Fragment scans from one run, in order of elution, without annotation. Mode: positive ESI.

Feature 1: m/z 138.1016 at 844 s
pk 79.0199 13
pk 97.0669 11
pk 99.0886 5
pk 138.1028 100

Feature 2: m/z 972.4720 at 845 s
pk 146.9818 79
pk 153.1305 14
pk 184.0727 33
pk 298.1272 14
pk 562.3365 15
pk 599.5234 15
pk 621.4839 34
pk 622.4659 18
pk 623.5097 24
pk 649.5227 60
pk 650.5306 21
pk 698.3998 15
pk 745.4900 21
pk 783.5723 19
pk 804.5505 100
pk 805.5601 63
pk 806.5675 32
pk 832.5829 66
pk 833.5779 39
pk 834.5891 19
pk 904.5203 13
pk 968.5391 23

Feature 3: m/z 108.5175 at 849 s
pk 99.5137 100

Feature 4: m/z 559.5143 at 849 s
pk 117.9387 3
pk 123.1162 4
pk 125.0564 3
pk 138.0608 3
pk 141.1237 2
pk 197.0782 2
pk 198.8585 3
pk 265.0805 3
pk 291.1602 2
pk 310.3110 4
pk 324.1519 3
pk 334.8930 3
pk 335.1760 3
pk 346.1176 2
pk 463.2503 2
pk 493.2532 5
pk 511.2205 3
pk 521.3748 3
pk 537.4990 5
pk 545.9938 5
pk 557.4726 3
pk 559.5186 100

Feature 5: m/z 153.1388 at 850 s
pk 92.9018 9
pk 110.0722 17
pk 122.1014 9
pk 123.0603 13
pk 124.0881 27
pk 127.0606 6
pk 135.0562 10
pk 143.9678 4
pk 153.1396 100

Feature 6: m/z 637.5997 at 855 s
pk 101.0435 6
pk 101.0712 100
pk 117.9615 4
pk 148.9352 5
pk 223.0920 6
pk 254.2470 5
pk 268.2940 12
pk 279.1874 5
pk 282.2766 12
pk 290.1417 5
pk 291.1495 5
pk 296.1163 7
pk 302.9115 6
pk 352.1427 5
pk 430.9875 4
pk 470.8545 6
pk 530.4597 6
pk 537.5320 11
pk 593.4387 5
pk 634.0485 7
pk 634.6376 11
pk 635.6329 5

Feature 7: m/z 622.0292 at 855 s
pk 168.0065 9
pk 213.1099 7
pk 245.9376 11
pk 249.1113 9
pk 267.9422 10
pk 274.9348 7
pk 281.2958 10
pk 299.3080 18
pk 340.3570 10
pk 350.9396 8
pk 351.9507 11
pk 353.9730 9
pk 374.1897 9
pk 382.3079 8
pk 477.9955 7
pk 537.5461 12
pk 539.9967 10
pk 559.5221 16
pk 560.5244 38
pk 618.7606 12
pk 620.5125 9
pk 622.0287 100

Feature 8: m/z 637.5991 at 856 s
pk 101.0720 100
pk 119.9562 7
pk 120.0038 6
pk 140.8981 8
pk 184.9823 8
pk 269.2978 7
pk 282.3396 6
pk 283.2695 8
pk 305.0957 6
pk 307.1140 6
pk 357.0665 6
pk 367.2125 7
pk 465.9728 6
pk 499.9822 6
pk 506.9945 6
pk 535.2636 11
pk 537.5551 28
pk 582.9975 6
pk 593.4834 6
pk 616.6498 8
pk 634.0873 8
pk 635.1693 9

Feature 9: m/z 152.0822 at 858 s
pk 82.9474 8
pk 109.0754 6
pk 110.0742 7
pk 111.0647 8
pk 111.0939 5
pk 111.9253 5
pk 118.9664 12
pk 124.0798 7
pk 125.1082 6
pk 128.9655 6
pk 132.9453 4
pk 133.0723 6
pk 152.0802 100

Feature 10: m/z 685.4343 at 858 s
pk 80.9471 15
pk 101.0716 19
pk 184.0369 17
pk 188.1233 20
pk 237.1522 17
pk 249.1819 18
pk 257.0248 16
pk 265.1652 17
pk 329.3210 18
pk 332.0752 19
pk 369.3334 20
pk 405.1169 27
pk 438.3387 31
pk 476.7552 18
pk 569.3074 15
pk 569.8252 16
pk 589.3506 17
pk 655.4651 18
pk 682.2970 16
pk 682.6885 17
pk 683.2323 22
pk 685.4376 100

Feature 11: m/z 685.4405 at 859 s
pk 108.0137 8
pk 115.9629 9
pk 137.0080 8
pk 230.2556 6
pk 241.9476 7
pk 282.2888 6
pk 305.0992 6
pk 317.2029 7
pk 337.1617 7
pk 475.2957 8
pk 536.3256 6
pk 546.2306 7
pk 553.2843 8
pk 559.5098 9
pk 564.3011 7
pk 613.8135 7
pk 641.4329 6
pk 682.6216 10
pk 683.0851 8
pk 683.5107 7
pk 683.6338 6
pk 685.4335 100

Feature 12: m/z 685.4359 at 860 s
pk 80.9453 5
pk 83.0852 5
pk 101.0742 6
pk 117.9595 5
pk 145.0228 5
pk 185.0438 6
pk 218.9011 6
pk 237.1118 6
pk 269.1350 6
pk 274.2768 5
pk 388.0203 7
pk 418.2985 5
pk 509.2249 6
pk 547.1026 6
pk 559.5275 8
pk 571.9999 5
pk 581.2269 5
pk 618.9625 7
pk 653.0978 5
pk 683.6140 6
pk 683.7301 5
pk 685.4379 100

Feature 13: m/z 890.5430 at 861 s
pk 146.9833 49
pk 244.0046 10
pk 595.4767 13
pk 627.5017 11
pk 645.4951 17
pk 646.4930 15
pk 649.5187 81
pk 650.5239 29
pk 651.5253 14
pk 773.5137 22
pk 775.5170 10
pk 804.5629 17
pk 828.5386 16
pk 830.5643 13
pk 832.5784 35
pk 833.6110 11
pk 834.6073 13
pk 835.6206 11
pk 887.5246 14
pk 887.7728 11
pk 888.5165 25
pk 890.5481 100

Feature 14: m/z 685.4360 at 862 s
pk 665.4604 1
pk 685.4360 100

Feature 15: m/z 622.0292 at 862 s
pk 166.1655 5
pk 167.9394 5
pk 193.1341 6
pk 209.9751 5
pk 214.9286 6
pk 223.9349 5
pk 226.9155 7
pk 232.9213 7
pk 280.2327 6
pk 287.9463 6
pk 316.9519 5
pk 331.9536 7
pk 332.9404 9
pk 336.9447 6
pk 373.9643 10
pk 447.2197 6
pk 457.0065 6
pk 522.3245 7
pk 558.0049 8
pk 618.5872 7
pk 619.5009 5
pk 622.0274 100

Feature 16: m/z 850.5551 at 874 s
pk 86.0974 6
pk 95.0858 5
pk 146.9814 57
pk 184.0741 17
pk 467.2534 6
pk 577.5128 17
pk 578.5236 7
pk 599.4986 37
pk 600.4984 12
pk 667.5380 5
pk 723.4984 24
pk 724.4905 11
pk 778.5366 13
pk 779.5402 8
pk 782.5685 100
pk 783.5731 43
pk 784.5772 11
pk 807.9998 13
pk 846.5260 5
pk 847.5551 6
pk 848.5345 9
pk 850.5570 33

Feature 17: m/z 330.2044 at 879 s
pk 124.0876 47
pk 125.0678 5
pk 148.0845 12
pk 165.1138 27
pk 166.0981 10
pk 190.1108 4
pk 201.8639 5
pk 207.0903 4
pk 207.1238 100
pk 208.1287 7
pk 216.8757 5
pk 218.8691 4
pk 218.9017 4
pk 231.1431 4
pk 251.9001 4
pk 258.8587 5
pk 308.7782 4
pk 308.8994 4
pk 313.0695 4
pk 328.1912 5
pk 328.2106 5
pk 330.2026 7

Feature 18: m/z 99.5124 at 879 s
pk 78.9985 13
pk 79.9973 4
pk 88.0044 55
pk 89.0019 17
pk 97.0101 100
pk 98.0068 26

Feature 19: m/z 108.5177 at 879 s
pk 83.9960 34
pk 84.9933 14
pk 88.0032 42
pk 89.0040 60
pk 97.0090 65
pk 98.0140 100
pk 100.0125 22
pk 105.9938 19
pk 106.0146 66

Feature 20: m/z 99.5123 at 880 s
pk 78.9989 16
pk 79.9977 5
pk 83.9971 5
pk 88.0044 66
pk 89.0022 16
pk 97.0096 100
pk 98.0073 34

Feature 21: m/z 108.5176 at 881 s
pk 80.9415 13
pk 88.0059 29
pk 89.0085 12
pk 92.9494 15
pk 97.0100 39
pk 98.0128 100
pk 106.0147 28

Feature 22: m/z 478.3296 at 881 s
pk 86.0978 7
pk 124.9990 8
pk 137.1331 8
pk 181.0242 8
pk 184.0797 10
pk 188.1033 5
pk 199.8759 5
pk 221.8735 5
pk 223.0269 6
pk 230.1440 6
pk 286.8806 7
pk 309.9005 6
pk 341.2113 5
pk 390.9041 6
pk 419.2586 5
pk 422.9549 5
pk 431.6816 6
pk 432.6906 5
pk 437.1005 5
pk 461.2510 7
pk 476.4412 7
pk 478.3348 100

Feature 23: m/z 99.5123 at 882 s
pk 78.9986 11
pk 79.9957 3
pk 83.9970 4
pk 88.0040 65
pk 89.0019 17
pk 97.0099 100
pk 98.0067 20

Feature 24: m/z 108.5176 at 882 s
pk 78.9975 71
pk 87.0008 24
pk 88.0043 100
pk 97.0111 69
pk 97.9168 9
pk 98.0126 88
pk 99.9222 13
pk 102.0163 26
pk 105.0353 41
pk 106.0123 92

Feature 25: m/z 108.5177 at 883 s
pk 79.0015 10
pk 79.9369 7
pk 87.0037 12
pk 87.0302 14
pk 88.0028 22
pk 89.0070 12
pk 90.0278 5
pk 94.0576 4
pk 96.0089 14
pk 97.0091 20
pk 98.0131 100
pk 99.9535 11
pk 106.0144 20
pk 106.0364 16
pk 107.0172 8

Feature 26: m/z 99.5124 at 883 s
pk 78.9994 15
pk 79.9993 3
pk 88.0043 64
pk 89.0029 21
pk 97.0092 100
pk 98.0061 20

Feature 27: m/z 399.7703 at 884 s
pk 86.0970 21
pk 124.9979 16
pk 162.9473 9
pk 163.0177 11
pk 263.9261 7
pk 295.1914 9
pk 317.1789 16
pk 319.1911 11
pk 321.2075 11
pk 331.2091 10
pk 333.8719 8
pk 335.1832 11
pk 336.1954 8
pk 337.2076 14
pk 339.2233 100
pk 340.2285 19
pk 357.2296 25
pk 358.2367 11
pk 365.0600 7
pk 371.2640 13
pk 374.9371 8
pk 399.7693 8

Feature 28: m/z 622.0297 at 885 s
pk 167.9751 4
pk 227.9262 8
pk 229.9210 7
pk 239.9536 6
pk 245.9344 5
pk 247.9343 9
pk 248.9132 5
pk 248.9754 4
pk 254.9217 6
pk 269.9373 5
pk 270.9258 5
pk 271.9360 5
pk 287.9457 4
pk 331.9511 4
pk 335.8124 5
pk 371.9768 5
pk 393.9713 7
pk 413.9855 4
pk 477.9896 5
pk 540.0040 26
pk 550.2441 4
pk 622.0305 100

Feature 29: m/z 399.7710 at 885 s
pk 86.0936 28
pk 124.9978 17
pk 156.8970 14
pk 163.0151 33
pk 184.0715 22
pk 185.0515 15
pk 196.9500 17
pk 202.1077 24
pk 313.2143 24
pk 321.2115 37
pk 322.2143 19
pk 331.2161 36
pk 333.3992 15
pk 337.9307 15
pk 339.2220 100
pk 340.2235 18
pk 357.2306 48
pk 367.9942 24
pk 370.7257 15
pk 371.3567 27
pk 389.7500 14
pk 399.7676 24

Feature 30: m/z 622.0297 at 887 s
pk 144.9885 3
pk 162.9597 3
pk 207.9838 4
pk 224.9797 3
pk 227.9260 9
pk 228.9123 3
pk 245.9376 7
pk 247.9297 4
pk 269.9377 4
pk 289.9452 8
pk 290.9308 5
pk 331.9603 3
pk 381.6974 4
pk 395.9678 4
pk 475.9936 11
pk 477.9968 5
pk 481.3933 3
pk 493.9928 3
pk 540.0072 7
pk 541.0104 3
pk 583.5026 3
pk 622.0287 100

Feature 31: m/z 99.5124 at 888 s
pk 79.0008 52
pk 84.9948 10
pk 85.0114 16
pk 87.0040 53
pk 88.0048 65
pk 88.0241 92
pk 96.0067 15
pk 97.0094 100
pk 97.0303 72
pk 97.8848 13
pk 98.0082 41

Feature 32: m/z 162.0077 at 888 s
pk 83.9271 14
pk 84.9586 100
pk 101.9789 9
pk 102.9486 14
pk 108.0326 14
pk 114.9562 26
pk 115.9639 12
pk 120.0111 13
pk 121.0927 14
pk 128.9251 8
pk 132.9688 15
pk 135.1045 16
pk 137.0564 14
pk 139.0360 9
pk 139.0563 22
pk 142.9360 19
pk 142.9969 15
pk 143.9977 50
pk 146.9583 10
pk 150.9588 10
pk 158.9631 12
pk 162.0056 14

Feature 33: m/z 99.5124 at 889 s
pk 76.0184 10
pk 79.0009 9
pk 79.0209 10
pk 83.9930 9
pk 86.9073 4
pk 87.0062 11
pk 88.0054 61
pk 88.0238 22
pk 89.0028 6
pk 89.9518 6
pk 96.0077 15
pk 97.0099 100
pk 97.0279 64
pk 98.0052 19

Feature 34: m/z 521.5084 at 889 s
pk 95.0096 14
pk 250.9382 12
pk 293.9644 7
pk 334.9756 9
pk 342.9178 9
pk 347.7180 10
pk 395.4796 10
pk 396.8642 9
pk 432.9166 8
pk 439.8454 9
pk 442.4959 13
pk 451.4938 12
pk 453.9513 8
pk 467.3130 9
pk 480.4695 9
pk 490.8513 10
pk 498.4251 9
pk 498.4935 100
pk 498.9836 12
pk 499.8107 8
pk 507.4962 87
pk 509.4902 13

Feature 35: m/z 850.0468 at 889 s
pk 102.0541 4
pk 227.9274 5
pk 232.9298 5
pk 234.9680 4
pk 236.9584 5
pk 245.9382 3
pk 425.1908 4
pk 543.9691 6
pk 563.9667 9
pk 583.9567 5
pk 632.7065 4
pk 640.5963 4
pk 655.9523 5
pk 655.9893 6
pk 688.7038 4
pk 693.9961 5
pk 744.1146 4
pk 790.7739 4
pk 807.9031 4
pk 808.0016 100
pk 809.0063 23
pk 850.0438 29

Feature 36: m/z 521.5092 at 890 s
pk 232.9264 14
pk 238.9555 11
pk 247.9327 18
pk 299.9170 14
pk 347.7714 10
pk 358.8843 10
pk 394.8307 9
pk 395.4806 16
pk 433.9489 9
pk 442.4958 12
pk 451.4832 13
pk 466.2660 9
pk 478.4227 8
pk 494.9209 9
pk 498.4947 98
pk 499.0018 14
pk 499.0304 10
pk 500.4969 10
pk 507.4978 100
pk 507.9980 44
pk 511.4830 9
pk 513.3261 8

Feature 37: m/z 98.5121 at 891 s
pk 77.9987 19
pk 82.9949 9
pk 85.0182 9
pk 87.0033 100
pk 88.0084 17
pk 94.0284 7
pk 95.8923 7
pk 95.9627 9
pk 96.0092 61
pk 96.0327 11
pk 97.0101 22

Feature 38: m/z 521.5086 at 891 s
pk 182.0564 7
pk 186.9821 7
pk 228.9057 6
pk 230.9568 6
pk 232.8066 7
pk 247.9306 7
pk 311.9466 6
pk 329.9062 6
pk 442.4997 6
pk 451.4893 15
pk 453.9467 6
pk 458.1420 8
pk 489.4913 16
pk 498.4911 100
pk 498.9938 27
pk 500.4933 13
pk 507.4930 75
pk 508.0004 37
pk 508.1973 11
pk 508.5022 8
pk 508.9858 7
pk 516.4877 7

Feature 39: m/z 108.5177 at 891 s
pk 77.9669 13
pk 87.0049 100
pk 88.0244 13
pk 96.0091 35
pk 97.0053 19
pk 97.0304 28
pk 98.0131 27
pk 99.0086 12
pk 99.0354 12
pk 99.9466 15
pk 105.0150 20
pk 105.0393 21
pk 106.0311 10

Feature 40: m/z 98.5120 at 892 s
pk 78.0002 36
pk 78.9987 10
pk 79.0203 7
pk 87.0045 100
pk 88.0039 38
pk 88.0232 16
pk 96.0094 91
pk 96.0325 9
pk 97.0095 33

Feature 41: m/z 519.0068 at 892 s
pk 95.0102 12
pk 143.0966 10
pk 247.8867 15
pk 303.3537 12
pk 319.9371 15
pk 377.8851 13
pk 395.4742 24
pk 409.9445 10
pk 438.8819 11
pk 451.4913 18
pk 453.4458 11
pk 458.2378 10
pk 462.9904 11
pk 471.7243 12
pk 476.7756 10
pk 497.9928 14
pk 498.4930 93
pk 498.9982 14
pk 503.1309 11
pk 507.4960 100
pk 512.3063 10
pk 516.5000 14

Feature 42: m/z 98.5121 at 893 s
pk 77.9992 6
pk 86.0077 4
pk 87.0044 100
pk 88.0239 5
pk 90.0111 3
pk 96.0085 42
pk 96.9923 5
pk 97.0099 13

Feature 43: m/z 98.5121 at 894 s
pk 77.9989 27
pk 82.9971 5
pk 87.0041 100
pk 88.0054 7
pk 90.9472 4
pk 96.0098 68

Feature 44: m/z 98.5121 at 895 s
pk 77.9986 18
pk 82.9962 3
pk 86.0071 6
pk 87.0040 100
pk 96.0093 71
pk 97.0089 5

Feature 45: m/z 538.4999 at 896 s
pk 368.2079 10
pk 433.4778 10
pk 447.7716 12
pk 452.7855 9
pk 452.9469 10
pk 452.9833 10
pk 453.8040 10
pk 453.9542 16
pk 459.0445 10
pk 459.8185 10
pk 463.7703 10
pk 481.7682 12
pk 482.8043 10
pk 493.1226 20
pk 498.4893 100
pk 498.9942 18
pk 500.3500 10
pk 507.4936 53
pk 510.5748 9
pk 516.5088 19
pk 516.7485 10
pk 519.0103 25

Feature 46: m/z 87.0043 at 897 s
pk 77.9978 17
pk 81.9371 7
pk 84.9589 19
pk 87.0043 100

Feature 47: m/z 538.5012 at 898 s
pk 168.9767 10
pk 309.1515 8
pk 393.7765 9
pk 475.1231 13
pk 475.7760 9
pk 480.4752 8
pk 482.3079 8
pk 494.2693 8
pk 495.2659 8
pk 498.5018 19
pk 498.9908 8
pk 501.0016 30
pk 505.5146 9
pk 507.9354 8
pk 509.3090 9
pk 509.7294 8
pk 509.9085 10
pk 509.9959 95
pk 510.4981 18
pk 519.0046 100
pk 519.5204 10
pk 526.9940 23

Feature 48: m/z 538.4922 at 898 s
pk 321.9637 11
pk 333.1435 16
pk 419.7579 11
pk 452.9553 13
pk 458.7892 17
pk 475.1033 11
pk 480.4852 11
pk 483.2480 11
pk 483.8274 13
pk 493.1005 16
pk 498.4947 41
pk 501.0007 15
pk 501.2148 13
pk 507.4995 22
pk 510.0032 100
pk 510.1859 18
pk 510.4768 10
pk 519.0090 29
pk 526.9892 20
pk 529.8779 14
pk 531.7645 11
pk 538.4941 18

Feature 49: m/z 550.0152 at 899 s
pk 115.9593 32
pk 133.9692 11
pk 184.9519 4
pk 508.9773 4
pk 509.9992 4
pk 517.9885 5
pk 525.9841 4
pk 526.9922 89
pk 527.4934 21
pk 527.9976 5
pk 529.4977 10
pk 537.0051 4
pk 537.5005 5
pk 537.9944 3
pk 538.4998 100
pk 539.0023 35
pk 539.5001 16

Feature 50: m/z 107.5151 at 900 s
pk 77.9991 25
pk 81.9366 3
pk 82.9970 9
pk 86.0053 5
pk 87.0043 100
pk 88.9322 11
pk 89.9401 4
pk 95.0120 8
pk 96.0093 38
pk 98.0136 8
pk 99.0132 7
pk 105.9334 6

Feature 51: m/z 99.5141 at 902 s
pk 78.0002 16
pk 81.9400 8
pk 82.9977 6
pk 86.0075 4
pk 87.0053 100
pk 88.0067 8
pk 90.9488 4
pk 96.0107 30
pk 97.0115 5
pk 98.0069 3

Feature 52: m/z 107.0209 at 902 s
pk 77.0006 5
pk 78.0004 21
pk 82.9973 5
pk 86.0068 17
pk 87.0054 100
pk 88.9317 15
pk 89.9434 5
pk 90.9483 10
pk 95.0145 5
pk 95.9394 5
pk 95.9515 4
pk 96.0104 18
pk 97.9333 11
pk 98.9434 4
pk 99.9490 7
pk 103.0565 4
pk 104.0183 4
pk 105.0233 6
pk 105.0750 4
pk 105.1184 4

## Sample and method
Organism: Homo sapiens
Acquired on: maXis 4G
Preparation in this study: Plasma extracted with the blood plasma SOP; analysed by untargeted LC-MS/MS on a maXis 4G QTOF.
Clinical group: liver cirrhosis
Material: blood plasma
Dataset: Nobel twin study blood plasma
Tags: blood, serum, twins, NAFLD, Cirrhosis
